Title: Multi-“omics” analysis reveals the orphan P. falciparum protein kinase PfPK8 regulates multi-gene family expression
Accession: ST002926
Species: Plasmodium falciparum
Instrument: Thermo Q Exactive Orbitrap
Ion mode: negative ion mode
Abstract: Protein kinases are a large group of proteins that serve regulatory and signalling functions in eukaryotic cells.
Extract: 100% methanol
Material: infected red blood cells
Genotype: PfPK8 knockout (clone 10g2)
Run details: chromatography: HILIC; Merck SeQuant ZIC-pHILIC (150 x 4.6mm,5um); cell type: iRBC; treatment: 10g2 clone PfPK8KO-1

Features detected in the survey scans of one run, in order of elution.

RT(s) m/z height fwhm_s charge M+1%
334 851.616 6.7e4 9 - -
334 167.038 5.2e4 7 - -
335 187.109 1.5e5 51 - -
335 778.576 7.0e4 15 - -
335 379.753 5.9e4 9 - -
336 758.571 6.9e4 12 - -
336 698.482 5.4e4 9 - -
337 666.540 6.8e4 41 - -
338 832.576 1.0e5 38 - -
341 112.998 5.7e4 5 - -
342 217.119 3.1e5 53 - -
342 112.994 2.0e5 14 - -
343 258.135 8.9e4 59 - -
344 125.900 1.4e5 171 - -
349 437.168 7.2e4 46 - -
349 341.147 1.1e5 46 - -
349 213.124 1.0e5 37 - -
350 218.103 6.1e4 34 - -
350 836.602 6.0e4 49 - -
353 100.986 1.1e5 167 - -
354 383.177 1.1e5 55 - -
354 832.577 8.4e4 26 - -
354 778.572 7.6e4 33 - -
354 809.575 6.4e4 9 - -
354 134.865 5.2e4 9 - -
355 190.583 8.1e4 29 - -
356 112.995 1.5e5 33 - -
357 300.136 6.2e4 7 - -
359 613.389 7.8e4 28 - -
360 112.978 2.0e5 56 - -
363 835.602 1.6e5 113 - -
364 112.999 5.5e4 3 - -
364 105.038 5.4e4 37 - -
366 136.040 8.6e4 69 - -
367 112.993 2.0e5 22 - -
372 1009.749 5.8e4 10 - -
373 824.591 5.4e4 34 - -
381 438.236 9.4e4 35 - -
383 354.053 1.0e5 28 - -
383 832.602 6.2e4 22 - -
385 253.131 5.4e4 16 - -
385 332.147 1.1e5 48 - -
392 1011.763 9.8e4 125 - -
393 778.580 6.3e4 13 - -
399 312.266 8.7e4 41 - -
400 985.748 7.3e4 57 - -
400 1013.776 6.1e4 37 - -
401 112.977 2.5e5 7 - -
401 112.995 1.2e5 17 - -
402 1012.768 5.9e4 71 - -
404 769.558 5.8e4 84 - -
404 700.490 5.8e4 10 - -
408 986.752 5.1e4 24 - -
410 722.513 5.3e4 22 - -
411 778.574 5.9e4 32 - -
412 731.543 1.3e5 115 - -
412 758.571 6.0e4 22 - -
413 719.534 6.9e4 83 - -
416 112.993 2.3e5 10 - -
416 726.507 8.0e4 21 - -
416 700.498 7.0e4 36 - -
416 791.543 7.0e4 48 - -
416 834.525 6.6e4 50 - -
418 838.556 5.2e4 44 - -
420 885.550 6.4e4 40 1 53
423 834.516 8.3e4 32 - -
423 404.761 5.4e4 14 - -
424 859.534 1.1e5 54 - -
424 674.484 7.1e4 68 - -
425 808.508 6.6e4 34 1 74
427 865.572 1.2e5 74 - -
427 860.538 5.7e4 14 - -
428 178.095 5.6e4 8 - -
430 112.979 1.4e5 11 - -
430 782.498 5.2e4 27 1 53
431 87.618 5.7e4 47 - -
432 690.505 8.8e4 82 - -
432 758.499 5.9e4 27 1 43
432 833.517 5.8e4 33 - -
433 393.769 2.1e5 76 2 47
433 193.123 6.3e4 49 - -
434 112.977 2.1e5 14 - -
434 784.514 2.0e5 61 1 51
434 103.999 6.9e4 44 - -
434 227.177 6.6e4 14 - -
434 686.477 5.8e4 36 - -
434 108.997 5.4e4 4 - -
434 255.255 5.2e4 6 - -
435 392.761 8.6e4 46 - -
436 760.514 2.4e5 55 - -
436 145.051 7.8e4 14 - -
438 112.994 1.7e5 10 - -
439 528.268 7.4e4 16 1 40
439 190.054 5.2e4 15 - -
440 761.517 1.0e5 57 - -
440 181.072 5.0e4 42 - -
441 116.928 5.1e4 51 - -
445 112.994 2.2e5 7 - -
445 116.960 7.9e4 167 - -
449 112.994 2.3e5 7 - -
449 112.979 1.7e5 14 - -
449 248.080 1.4e5 31 2 32
449 112.975 1.1e5 4 - -
449 227.226 8.7e4 11 - -
449 255.261 7.2e4 20 - -
450 131.091 8.9e4 167 - -
450 112.971 6.1e4 7 - -
452 265.148 8.5e4 23 - -
452 129.019 6.6e4 64 - -
452 103.015 5.4e4 12 - -
455 108.996 5.8e4 14 - -
455 889.702 5.3e4 19 - -
456 112.977 2.2e5 8 - -
456 110.008 1.0e5 53 - -
456 229.208 8.7e4 24 - -
456 227.231 7.1e4 8 - -
456 255.267 5.1e4 8 - -
456 172.143 4.9e4 13 - -
457 872.660 1.5e5 19 - -
457 367.224 1.1e5 32 - -
457 182.989 8.9e4 22 - -
458 241.072 1.3e5 23 - -
458 861.673 1.1e5 24 - -
458 701.510 9.6e4 70 - -
458 901.702 6.2e4 22 - -
458 97.029 5.5e4 23 - -
458 137.941 5.3e4 27 - -
459 185.155 7.1e4 46 - -
459 211.134 5.5e4 14 - -
460 227.178 1.1e5 14 - -
460 112.997 1.1e5 8 - -
460 325.155 5.8e4 13 - -
460 126.905 5.8e4 22 - -
460 255.205 5.2e4 11 - -
461 847.656 4.4e5 20 1 35
461 171.139 3.3e5 77 - -
461 871.656 3.1e5 21 - -
461 819.625 1.2e5 13 - -
461 400.254 1.2e5 56 - -
461 211.145 1.1e5 23 - -
461 297.244 1.0e5 26 - -
461 221.155 1.0e5 25 - -
461 277.145 9.4e4 57 - -
461 462.247 8.7e4 15 - -
461 859.655 8.2e4 16 - -
461 435.227 7.9e4 33 - -
461 227.211 7.0e4 24 - -
461 153.092 6.6e4 24 - -
461 97.077 6.4e4 23 - -
461 862.676 5.7e4 13 - -
461 107.997 5.6e4 25 - -
461 271.228 5.2e4 22 - -
461 887.688 5.2e4 13 - -
461 461.249 5.1e4 8 - -
462 791.594 4.9e5 10 1 43
462 212.075 2.6e5 345 - -
462 845.641 2.0e5 16 1 34
462 311.236 1.3e5 23 - -
462 203.869 1.0e5 10 - -
462 213.186 9.0e4 71 - -
462 100.040 9.0e4 16 - -
462 205.867 7.0e4 15 - -
462 726.582 6.7e4 20 - -
462 239.092 6.2e4 10 - -
462 163.077 6.2e4 10 - -
462 120.067 6.1e4 54 - -
462 273.207 5.8e4 7 - -
462 902.705 5.2e4 21 - -
462 101.024 5.1e4 13 - -
463 310.203 1.4e5 7 - -
463 135.945 1.4e5 48 - -
463 475.307 1.2e5 6 - -
463 149.061 1.1e5 8 - -
463 642.484 1.1e5 8 1 54
463 223.145 7.2e4 6 - -
463 199.145 6.2e4 10 - -
463 170.131 5.6e4 7 - -
463 142.051 5.5e4 7 - -
463 193.123 5.4e4 20 - -
463 252.135 5.4e4 7 - -
463 299.114 5.2e4 5 - -
463 280.236 5.2e4 6 - -
464 112.994 2.5e5 21 - -
464 421.211 1.4e5 9 - -
464 257.103 1.3e5 14 - -
464 255.124 1.1e5 11 - -
464 200.174 9.2e4 59 - -
464 136.999 8.3e4 28 - -
464 167.071 8.1e4 11 - -
464 236.105 7.4e4 24 - -
464 255.197 7.3e4 3 - -
464 269.212 6.7e4 69 - -
464 250.145 6.6e4 6 - -
464 748.573 6.6e4 4 - -
464 215.056 6.3e4 8 - -
464 289.129 6.0e4 7 - -
464 127.088 5.9e4 7 - -
464 239.129 5.8e4 7 - -
464 285.134 5.8e4 7 - -
464 341.269 5.5e4 5 - -
